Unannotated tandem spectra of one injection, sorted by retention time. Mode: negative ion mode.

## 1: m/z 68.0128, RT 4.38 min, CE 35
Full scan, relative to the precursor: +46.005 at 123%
strong (>30%): 50.002 68.013
weak (<5%): 51.731 61.154 62.257 65.997

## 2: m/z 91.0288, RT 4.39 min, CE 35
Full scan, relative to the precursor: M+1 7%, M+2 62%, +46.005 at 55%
strong (>30%): 91.029
medium (5-30%): 50.002 64.018 74.990
weak (<5%): 50.948 59.013 59.966 65.013 71.937 75.961 88.095

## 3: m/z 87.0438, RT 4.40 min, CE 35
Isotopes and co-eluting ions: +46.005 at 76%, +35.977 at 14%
strong (>30%): 87.044
weak (<5%): 52.047

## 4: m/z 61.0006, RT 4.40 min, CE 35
strong (>30%): 60.992

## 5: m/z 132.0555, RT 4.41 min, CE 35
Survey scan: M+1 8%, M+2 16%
strong (>30%): 67.029 91.029 105.045 132.056
medium (5-30%): 65.013 77.013 81.045
weak (<5%): 75.972

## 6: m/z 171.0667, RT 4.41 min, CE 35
strong (>30%): 65.013 144.056 171.067
medium (5-30%): 83.049 89.013 96.959 105.045 109.065 127.075 127.112 129.045 130.040 145.052
weak (<5%): 59.013 77.092 139.993 149.883

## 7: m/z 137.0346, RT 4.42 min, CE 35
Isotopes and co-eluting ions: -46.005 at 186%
strong (>30%): 93.045
medium (5-30%): 79.956 137.035
weak (<5%): 65.997 66.923 70.060 72.070 72.074 76.895 91.072 108.020

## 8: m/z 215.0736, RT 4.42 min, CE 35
strong (>30%): 215.074
medium (5-30%): 65.957 66.965 85.028 144.000 147.100 149.116
weak (<5%): 64.969 83.945 92.049 93.053 93.976 94.037 113.023 137.026 138.039 139.042 142.996 144.008 158.008 159.011 171.019 172.003

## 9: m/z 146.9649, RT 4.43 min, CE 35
strong (>30%): 61.987
medium (5-30%): 105.045
weak (<5%): 69.076 80.972 91.070 106.040 119.024

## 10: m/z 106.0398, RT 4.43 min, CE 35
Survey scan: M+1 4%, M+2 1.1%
strong (>30%): 106.040
medium (5-30%): 64.018 65.013
weak (<5%): 59.995 79.029

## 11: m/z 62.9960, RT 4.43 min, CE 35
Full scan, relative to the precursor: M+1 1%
strong (>30%): 62.996
weak (<5%): 60.992

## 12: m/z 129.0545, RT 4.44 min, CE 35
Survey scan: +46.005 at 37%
strong (>30%): 78.880 83.049 85.028 85.065 129.055

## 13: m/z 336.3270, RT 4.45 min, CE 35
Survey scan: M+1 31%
strong (>30%): 336.327
medium (5-30%): 58.029
weak (<5%): 52.080 83.068 95.089 100.016 226.866 274.882

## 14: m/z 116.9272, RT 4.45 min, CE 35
strong (>30%): 116.927
medium (5-30%): 99.925
weak (<5%): 73.028 90.008

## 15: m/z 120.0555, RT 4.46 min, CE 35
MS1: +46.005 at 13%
strong (>30%): 120.056
weak (<5%): 53.960 57.045 60.958 61.987 65.013 66.094 79.029 93.033 93.044 103.919 112.971

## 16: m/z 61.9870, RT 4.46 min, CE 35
strong (>30%): 61.987 61.995
weak (<5%): 60.992

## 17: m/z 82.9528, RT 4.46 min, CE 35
strong (>30%): 82.953
medium (5-30%): 66.958

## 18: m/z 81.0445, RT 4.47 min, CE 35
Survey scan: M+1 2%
strong (>30%): 81.045
medium (5-30%): 64.018 65.013

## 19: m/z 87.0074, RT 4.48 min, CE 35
strong (>30%): 87.008
medium (5-30%): 64.090

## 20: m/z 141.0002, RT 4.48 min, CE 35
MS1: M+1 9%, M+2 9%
strong (>30%): 74.993
medium (5-30%): 63.961 68.050 93.033 141.001
weak (<5%): 64.072 68.888 134.003

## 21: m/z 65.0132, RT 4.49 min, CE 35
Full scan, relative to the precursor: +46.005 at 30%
strong (>30%): 65.013
weak (<5%): 64.005 64.969

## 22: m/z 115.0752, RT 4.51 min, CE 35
strong (>30%): 71.049 115.075
medium (5-30%): 71.013 73.039 97.028 97.930
weak (<5%): 55.000 55.044 59.013

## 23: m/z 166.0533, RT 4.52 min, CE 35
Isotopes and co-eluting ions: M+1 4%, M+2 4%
strong (>30%): 79.956 166.053
weak (<5%): 80.964

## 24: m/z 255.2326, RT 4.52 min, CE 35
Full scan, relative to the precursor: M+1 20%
strong (>30%): 255.233

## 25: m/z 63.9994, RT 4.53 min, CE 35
strong (>30%): 63.999
weak (<5%): 50.813

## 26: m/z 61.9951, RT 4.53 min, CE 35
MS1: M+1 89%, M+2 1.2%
strong (>30%): 61.987 61.995
weak (<5%): 60.992

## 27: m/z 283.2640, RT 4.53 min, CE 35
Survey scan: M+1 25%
strong (>30%): 283.264

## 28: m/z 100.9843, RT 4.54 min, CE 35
strong (>30%): 56.995 58.029 60.992 74.993 84.950

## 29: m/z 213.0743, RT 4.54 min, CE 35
strong (>30%): 213.078
medium (5-30%): 63.961 64.969 147.100 149.115
weak (<5%): 65.968 66.965 79.956 92.049 93.053 136.043 137.046 141.001 142.004 146.097 148.112 156.011 157.015 181.031

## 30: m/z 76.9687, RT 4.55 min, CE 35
strong (>30%): 76.969
weak (<5%): 59.966 59.984

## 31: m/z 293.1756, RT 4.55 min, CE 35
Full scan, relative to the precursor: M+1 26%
strong (>30%): 220.146 221.154 236.105
medium (5-30%): 71.013 293.178
weak (<5%): 61.987 79.956 113.952 127.076 136.999 157.034 192.115 193.159 194.163 218.095

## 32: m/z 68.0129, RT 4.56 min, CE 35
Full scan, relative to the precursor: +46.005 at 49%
strong (>30%): 50.002 68.013
weak (<5%): 59.887 61.093 65.997

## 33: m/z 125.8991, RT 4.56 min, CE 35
strong (>30%): 125.899
medium (5-30%): 123.651
weak (<5%): 55.468 58.165 58.730 72.078 96.980 111.391

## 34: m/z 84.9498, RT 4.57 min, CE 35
strong (>30%): 84.950
medium (5-30%): 68.955

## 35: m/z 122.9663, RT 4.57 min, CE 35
strong (>30%): 81.045 82.029
medium (5-30%): 50.905 56.995 58.029 59.984 64.018 82.953 96.044

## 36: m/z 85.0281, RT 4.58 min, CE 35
strong (>30%): 68.955 85.028

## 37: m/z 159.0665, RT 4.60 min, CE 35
strong (>30%): 65.013 78.918 118.941 132.055 159.066
medium (5-30%): 59.013 61.987 74.993 90.008 91.029 93.053 97.028 97.065 106.040 115.075 118.040 119.048 136.952 144.043
weak (<5%): 76.990 89.913 95.975

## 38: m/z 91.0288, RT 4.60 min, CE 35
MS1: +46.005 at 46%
strong (>30%): 91.029
medium (5-30%): 50.002 59.966 64.018 74.990 75.961
weak (<5%): 83.905

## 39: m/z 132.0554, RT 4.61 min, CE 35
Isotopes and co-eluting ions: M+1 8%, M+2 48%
strong (>30%): 67.029 91.029 105.045 132.056
medium (5-30%): 50.002 65.013 77.013 81.045 90.017 93.000

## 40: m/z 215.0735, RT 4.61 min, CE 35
strong (>30%): 215.074
medium (5-30%): 65.957 66.965 144.008 147.100 149.115
weak (<5%): 85.028 92.049 93.053 113.023 138.039 139.042 142.996 143.003 144.000 158.007 159.011 171.019 172.003 185.177

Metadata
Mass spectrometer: Q Exactive
Preparation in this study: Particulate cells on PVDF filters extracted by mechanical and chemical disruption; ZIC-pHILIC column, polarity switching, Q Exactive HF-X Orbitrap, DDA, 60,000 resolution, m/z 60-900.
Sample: setting: Puget Sound seawater, 8 m depth, summer; material: marine particulate matter on filter; latitude and longitude as deposited: 48.15 N, 123.01 W; method: HILIC negative mode DDA; treatment: 13C7,15N-labelled homarine; time: 0 hours; dose: 90 nM
Title: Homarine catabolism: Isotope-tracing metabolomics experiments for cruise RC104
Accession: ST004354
